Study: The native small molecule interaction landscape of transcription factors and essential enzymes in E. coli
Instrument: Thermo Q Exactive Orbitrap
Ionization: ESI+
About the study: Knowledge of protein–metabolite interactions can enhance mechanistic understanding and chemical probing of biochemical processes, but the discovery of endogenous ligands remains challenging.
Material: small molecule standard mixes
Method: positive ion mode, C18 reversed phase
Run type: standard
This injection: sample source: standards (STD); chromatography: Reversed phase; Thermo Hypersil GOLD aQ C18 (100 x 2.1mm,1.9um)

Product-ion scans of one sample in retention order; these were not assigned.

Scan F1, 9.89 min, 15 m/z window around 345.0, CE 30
93.037	999
329.323	793
91.058	685
341.305	679
77.042	676
57.071	418
75.027	283
71.086	264
342.264	225
105.074	220
79.022	219
330.326	213
81.070	194
342.308	190
69.071	188
83.086	182
61.011	178
97.102	171
95.086	157
58.066	149
85.102	135
73.048	122

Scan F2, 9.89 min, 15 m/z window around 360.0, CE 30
353.266	999
354.269	291
93.037	272
90.977	215
57.071	207
341.305	193
71.086	158
95.086	137
81.070	117
109.101	113
358.368	104
80.948	102
355.275	102
83.086	99
69.071	91
75.027	86
97.102	83
85.102	79
266.982	75
323.276	71
64.978	66
267.268	66

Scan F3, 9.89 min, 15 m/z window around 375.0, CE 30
80.948	999
91.058	720
93.037	608
95.086	601
64.978	588
90.977	579
109.101	545
89.060	522
57.071	518
69.071	501
195.123	458
71.086	443
355.069	443
369.298	389
167.055	366
81.070	361
55.055	327
123.081	325
123.042	318
83.086	316
147.065	298
82.946	294

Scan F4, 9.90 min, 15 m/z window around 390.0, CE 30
149.023	999
197.202	397
80.948	286
57.071	254
69.071	219
71.086	213
377.356	183
81.071	172
167.034	161
195.123	161
89.060	154
95.086	135
64.978	130
90.977	124
83.086	122
109.101	114
385.292	108
97.102	98
181.071	91
198.186	90
123.117	88
82.946	86

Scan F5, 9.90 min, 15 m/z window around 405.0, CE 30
80.948	999
64.978	500
399.302	464
95.086	409
90.977	405
399.349	392
107.053	360
83.086	335
89.060	320
57.071	314
71.086	297
69.071	277
195.123	262
93.037	238
109.101	236
82.945	231
123.042	213
51.941	210
101.060	200
81.070	197
67.055	182
133.086	174

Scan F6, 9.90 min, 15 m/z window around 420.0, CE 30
119.086	999
149.023	702
71.086	682
57.071	501
85.102	491
80.948	408
237.079	350
90.977	270
89.060	230
239.148	220
413.264	207
64.978	182
127.148	179
120.089	168
69.071	155
109.101	149
417.344	141
93.037	122
82.945	120
253.043	118
81.070	97
95.086	96

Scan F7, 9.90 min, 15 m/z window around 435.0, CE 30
90.977	999
80.948	878
89.060	635
239.150	579
133.086	468
237.079	462
64.978	402
429.319	380
82.945	323
57.071	318
226.952	313
158.964	302
69.071	261
71.086	233
81.070	227
109.101	226
95.086	224
51.941	176
59.061	167
83.086	153
55.055	139
67.055	137

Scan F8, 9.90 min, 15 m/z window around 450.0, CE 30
89.060	999
443.335	961
80.948	914
64.978	756
149.023	711
90.977	607
428.134	572
239.149	559
57.071	507
59.061	420
71.086	399
445.160	394
109.102	380
85.102	359
69.070	329
133.086	322
91.058	296
444.338	290
95.086	283
81.071	281
82.946	275
74.097	247

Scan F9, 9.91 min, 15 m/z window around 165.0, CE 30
163.112	999
132.959	559
157.018	318
109.065	261
158.017	259
122.974	258
51.941	253
104.964	252
90.948	250
123.080	215
163.039	212
119.951	211
89.071	209
134.072	186
67.936	159
72.045	159
81.070	158
158.154	157
114.948	154
72.938	148
146.974	146
107.086	141

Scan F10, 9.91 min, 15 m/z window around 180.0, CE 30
159.013	999
116.966	380
132.959	302
130.982	293
163.977	233
51.941	198
119.951	198
144.997	191
177.956	184
102.949	181
123.081	165
95.086	139
67.936	134
173.079	133
160.014	133
178.107	131
161.009	129
172.993	129
132.102	123
73.029	120
149.023	110
171.014	106

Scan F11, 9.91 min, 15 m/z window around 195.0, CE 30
187.009	999
156.998	483
74.097	395
69.071	323
139.112	230
57.071	214
95.086	202
132.102	199
172.993	192
89.060	163
111.117	152
81.070	152
121.102	148
195.174	134
109.101	134
191.142	133
193.121	132
188.009	124
123.081	122
137.096	120
93.070	120
83.086	118

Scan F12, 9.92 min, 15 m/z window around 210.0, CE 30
202.964	999
201.024	905
171.014	597
186.969	321
187.009	290
160.917	271
80.948	229
141.000	163
188.948	136
149.023	129
192.962	126
156.998	124
202.024	123
209.117	122
174.932	95
175.904	94
57.071	94
95.086	91
209.153	85
81.070	85
158.027	84
191.143	79

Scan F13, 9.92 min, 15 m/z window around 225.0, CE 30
90.977	999
215.040	945
185.030	657
224.128	539
201.024	366
93.070	306
171.014	279
165.055	241
187.009	225
95.050	206
95.086	203
219.046	185
141.000	182
81.071	172
57.071	160
121.065	148
69.071	138
217.020	137
216.041	135
109.101	134
192.962	131
79.055	120

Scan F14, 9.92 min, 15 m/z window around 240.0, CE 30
237.079	999
58.066	555
223.063	236
57.071	222
238.080	207
81.070	195
201.024	195
123.117	188
231.035	178
239.071	171
95.086	163
91.058	144
226.894	140
237.147	112
67.055	87
69.071	86
235.169	84
171.014	78
218.868	78
220.884	74
83.086	73
107.053	72

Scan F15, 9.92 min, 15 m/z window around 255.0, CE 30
249.185	999
57.071	607
215.040	485
95.086	436
218.868	409
51.941	393
245.050	371
185.029	369
81.070	338
90.977	311
251.126	301
69.070	297
80.948	271
109.102	262
209.117	236
98.984	235
253.141	232
250.188	219
67.055	207
83.086	204
71.086	195
55.055	179

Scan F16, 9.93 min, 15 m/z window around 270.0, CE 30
218.868	999
57.071	705
220.884	655
51.941	572
88.076	464
71.086	414
219.875	345
81.070	320
69.071	308
95.086	303
109.102	300
106.087	285
236.878	270
67.936	249
70.066	234
83.086	231
85.102	209
97.102	205
208.883	204
72.938	192
55.055	183
90.977	171

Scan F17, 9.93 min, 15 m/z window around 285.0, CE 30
220.884	999
218.869	821
282.278	624
102.948	520
284.295	451
208.884	378
51.941	373
236.879	355
57.071	353
95.086	316
69.071	297
283.259	266
109.101	255
81.070	253
219.872	253
67.936	239
83.086	226
72.938	223
149.023	218
226.894	216
84.938	212
242.247	212

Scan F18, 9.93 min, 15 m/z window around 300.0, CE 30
218.869	999
90.977	572
220.885	491
57.071	385
236.877	379
226.894	331
95.086	308
268.903	303
81.071	302
80.948	292
69.071	271
219.869	257
51.941	249
109.102	229
83.086	206
208.884	189
71.086	188
299.061	183
67.055	175
88.076	175
282.279	175
295.115	161

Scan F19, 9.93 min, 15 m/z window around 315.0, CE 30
313.273	999
57.071	649
309.203	425
237.112	416
71.086	409
209.117	364
93.037	302
95.086	300
91.058	293
218.869	250
310.309	246
311.097	239
314.277	235
220.885	211
83.086	200
77.042	188
69.071	184
85.102	175
67.055	172
81.070	171
109.102	163
311.184	155

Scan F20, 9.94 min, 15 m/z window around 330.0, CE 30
93.037	999
325.292	398
75.027	270
57.071	123
326.295	106
95.086	91
327.079	86
81.070	84
80.948	84
218.869	84
330.338	77
98.985	74
71.086	73
69.071	61
83.086	60
109.102	58
313.273	58
64.978	51
220.884	46
67.055	45
55.055	40
239.238	40

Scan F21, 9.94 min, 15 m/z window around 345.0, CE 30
329.323	999
93.037	927
341.305	681
91.058	576
77.042	516
57.071	438
71.086	312
342.264	287
330.326	279
75.027	220
95.086	203
342.308	202
83.086	196
58.066	195
105.073	194
69.071	188
81.070	184
85.102	164
79.022	155
97.102	145
61.011	135
67.055	124

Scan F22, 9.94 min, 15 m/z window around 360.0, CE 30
353.266	999
93.037	269
354.269	250
57.071	182
341.305	158
90.977	136
95.086	134
71.086	106
80.948	101
69.071	100
109.101	95
323.277	95
81.070	89
355.276	88
107.053	74
97.101	72
83.086	69
67.055	69
266.982	69
85.102	67
358.368	66
64.978	61

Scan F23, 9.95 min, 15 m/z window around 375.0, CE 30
80.948	999
93.037	621
90.977	466
64.978	463
91.058	450
69.070	423
109.101	402
95.086	399
71.086	317
81.070	316
89.060	308
195.122	297
57.071	292
123.041	278
83.086	273
97.101	262
167.055	255
369.299	229
123.117	220
374.362	213
147.065	211
88.076	209

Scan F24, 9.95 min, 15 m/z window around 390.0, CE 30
149.023	999
197.201	398
80.948	305
57.071	267
71.086	251
377.354	245
89.060	231
167.034	227
195.123	216
64.978	204
69.071	184
95.086	173
109.101	166
90.977	135
385.294	134
83.086	133
81.071	132
82.945	127
383.305	110
55.055	107
97.065	105
150.026	94

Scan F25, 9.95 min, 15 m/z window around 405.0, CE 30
80.948	999
399.304	816
64.978	511
90.977	410
69.071	397
89.060	393
57.071	367
82.945	357
95.086	351
195.123	336
71.086	299
51.941	296
109.101	278
107.053	272
83.086	257
399.353	220
81.070	218
399.204	205
123.081	190
55.055	182
123.042	180
399.339	162

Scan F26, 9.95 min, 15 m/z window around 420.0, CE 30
119.086	999
71.086	768
149.023	742
57.071	479
85.102	444
237.079	311
80.949	305
413.268	270
89.060	218
90.977	184
64.978	173
417.345	172
69.071	153
239.149	140
95.086	138
127.148	134
414.269	112
82.945	112
51.941	103
109.102	102
81.070	91
83.086	89

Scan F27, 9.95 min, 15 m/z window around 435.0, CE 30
90.977	999
80.948	880
89.060	846
226.952	653
239.148	607
64.978	515
237.080	487
429.315	421
133.086	374
158.964	341
82.945	313
109.101	303
57.071	289
71.086	271
95.086	260
69.071	249
59.061	191
51.941	186
83.086	184
97.101	184
81.070	169
421.354	169

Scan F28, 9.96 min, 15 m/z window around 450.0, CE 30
80.948	999
443.336	941
64.978	911
149.024	892
89.060	856
57.071	594
239.149	568
59.061	564
428.134	550
133.086	511
91.058	408
445.159	388
90.977	381
444.334	380
71.086	376
95.086	368
81.070	333
67.055	303
69.071	302
109.101	294
74.097	258
55.055	240

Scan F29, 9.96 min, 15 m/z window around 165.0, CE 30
163.112	999
132.959	436
157.018	244
109.065	243
158.017	217
104.964	206
122.974	198
123.080	197
163.039	192
134.072	191
119.951	178
90.948	170
89.071	165
158.154	162
51.940	159
81.070	137
159.013	131
72.044	130
130.982	129
116.966	128
107.086	125
161.060	121

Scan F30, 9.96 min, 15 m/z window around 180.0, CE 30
159.013	999
116.966	359
130.982	303
132.959	300
163.977	246
119.951	214
177.956	177
51.941	176
123.081	152
144.997	150
160.013	144
102.948	144
178.107	138
132.102	135
149.023	132
172.993	128
173.078	126
67.936	125
73.029	125
95.086	123
81.070	112
105.034	108

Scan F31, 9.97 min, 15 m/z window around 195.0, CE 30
187.009	999
156.998	491
74.097	295
69.071	284
172.993	214
57.071	200
139.112	190
95.086	170
195.174	169
132.102	141
81.070	134
100.076	130
121.101	130
89.060	128
191.143	127
111.117	125
109.101	120
83.086	118
188.009	117
107.086	116
93.070	98
55.055	97

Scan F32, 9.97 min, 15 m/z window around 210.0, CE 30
202.964	999
201.024	964
171.014	610
186.969	343
187.008	273
160.917	266
80.948	249
141.000	168
149.023	165
188.948	136
209.117	130
192.961	128
156.998	121
174.932	118
202.024	113
177.956	107
158.027	106
209.153	102
95.049	102
175.904	99
57.071	97
95.086	88

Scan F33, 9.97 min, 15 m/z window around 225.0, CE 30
215.040	999
90.977	693
185.030	663
224.128	490
201.024	343
93.070	335
171.014	247
95.050	231
187.009	218
165.054	205
141.000	197
57.071	162
95.086	162
69.070	160
81.070	156
217.019	148
121.065	131
109.102	122
107.086	122
79.055	121
53.039	116
219.045	112

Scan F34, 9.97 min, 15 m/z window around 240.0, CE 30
237.079	999
58.066	691
223.063	251
123.117	231
57.071	230
238.080	227
81.070	214
201.024	206
231.035	181
91.058	164
239.070	157
226.894	154
95.086	147
237.147	126
171.014	110
218.869	94
235.169	93
67.055	90
69.071	89
109.101	81
51.941	77
71.086	74

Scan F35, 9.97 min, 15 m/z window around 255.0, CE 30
249.185	999
57.071	527
215.040	442
218.868	402
245.050	399
90.977	393
51.941	319
80.948	309
69.071	302
95.086	275
81.070	272
251.126	264
109.101	262
253.141	227
250.188	223
209.117	222
83.086	206
121.101	202
67.055	190
185.029	185
55.055	180
98.985	179

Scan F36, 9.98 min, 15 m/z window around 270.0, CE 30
218.868	999
220.884	775
57.071	683
51.941	502
88.076	483
95.086	432
71.086	418
69.071	354
236.879	342
81.070	332
219.873	328
83.086	296
109.101	273
70.066	261
67.936	256
106.087	235
67.055	227
267.120	215
55.055	212
97.102	208
208.884	201
123.117	157

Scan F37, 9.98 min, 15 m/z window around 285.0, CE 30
220.884	999
218.868	798
282.278	643
102.948	519
51.941	400
284.295	398
57.071	334
208.884	327
95.086	297
236.878	294
69.071	265
219.870	246
81.070	236
226.894	231
83.086	231
149.023	227
67.936	205
72.938	202
88.076	200
221.884	195
283.262	189
242.247	184

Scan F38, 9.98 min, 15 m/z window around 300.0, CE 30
218.868	999
90.977	550
57.071	374
220.885	341
226.893	306
236.879	296
219.869	266
69.070	260
51.941	253
95.086	235
254.888	231
81.070	230
268.903	217
80.948	207
109.101	204
299.063	174
67.055	161
64.978	159
208.883	158
71.086	157
293.174	155
83.086	144

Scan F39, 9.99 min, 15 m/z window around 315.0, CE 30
313.273	999
57.071	714
309.203	449
71.086	390
209.117	383
237.112	361
91.058	356
93.037	336
218.868	312
95.086	311
311.097	248
69.070	227
314.277	215
109.101	205
310.309	203
220.885	193
83.086	191
77.042	180
81.070	175
85.102	172
97.101	160
51.941	147

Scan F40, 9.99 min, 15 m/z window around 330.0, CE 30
93.037	999
325.292	375
75.027	243
57.071	116
98.985	94
218.869	93
326.296	91
81.070	84
95.086	83
327.077	81
330.335	73
71.086	65
109.101	64
313.274	62
69.071	58
80.949	54
94.036	52
95.034	51
83.086	45
97.101	44
67.055	42
55.055	41

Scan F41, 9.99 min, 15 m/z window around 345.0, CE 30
329.323	999
93.037	959
341.305	717
91.058	694
77.042	631
57.071	388
71.086	301
330.326	256
75.027	254
58.066	238
342.264	201
79.022	200
105.073	196
83.086	187
69.071	183
95.086	179
61.011	172
342.308	166
97.102	163
81.070	154
85.102	147
343.340	143

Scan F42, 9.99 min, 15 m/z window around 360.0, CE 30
353.266	999
354.269	339
93.037	225
57.071	197
341.304	177
71.086	160
95.086	141
90.977	124
80.948	121
81.070	101
109.101	101
69.071	95
266.981	88
323.276	88
85.101	80
97.101	78
64.978	78
355.280	68
67.055	62
267.268	58
83.086	57
123.117	53

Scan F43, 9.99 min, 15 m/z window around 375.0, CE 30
90.977	999
80.948	965
91.058	932
93.037	905
57.071	796
109.101	784
95.086	760
64.978	734
89.060	611
69.071	599
195.122	586
81.070	493
71.086	449
55.055	440
83.086	438
129.054	411
167.056	407
67.055	390
123.042	389
73.047	370
75.027	362
369.296	361

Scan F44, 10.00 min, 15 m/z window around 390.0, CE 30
149.023	999
197.201	358
80.948	287
71.086	222
57.071	210
64.978	207
69.070	204
377.354	168
89.060	163
83.086	161
109.102	151
195.123	150
167.034	120
385.294	120
95.086	119
81.070	113
90.977	109
97.102	103
82.945	99
150.027	84
383.301	84
107.052	73

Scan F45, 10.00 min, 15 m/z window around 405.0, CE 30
80.948	999
399.303	707
90.977	510
64.978	440
107.053	431
399.349	411
69.071	395
109.101	373
57.071	371
195.123	351
95.086	348
89.060	329
123.042	290
81.071	273
82.945	259
51.941	233
97.102	229
121.102	191
119.086	185
93.037	178
83.050	166
71.086	162
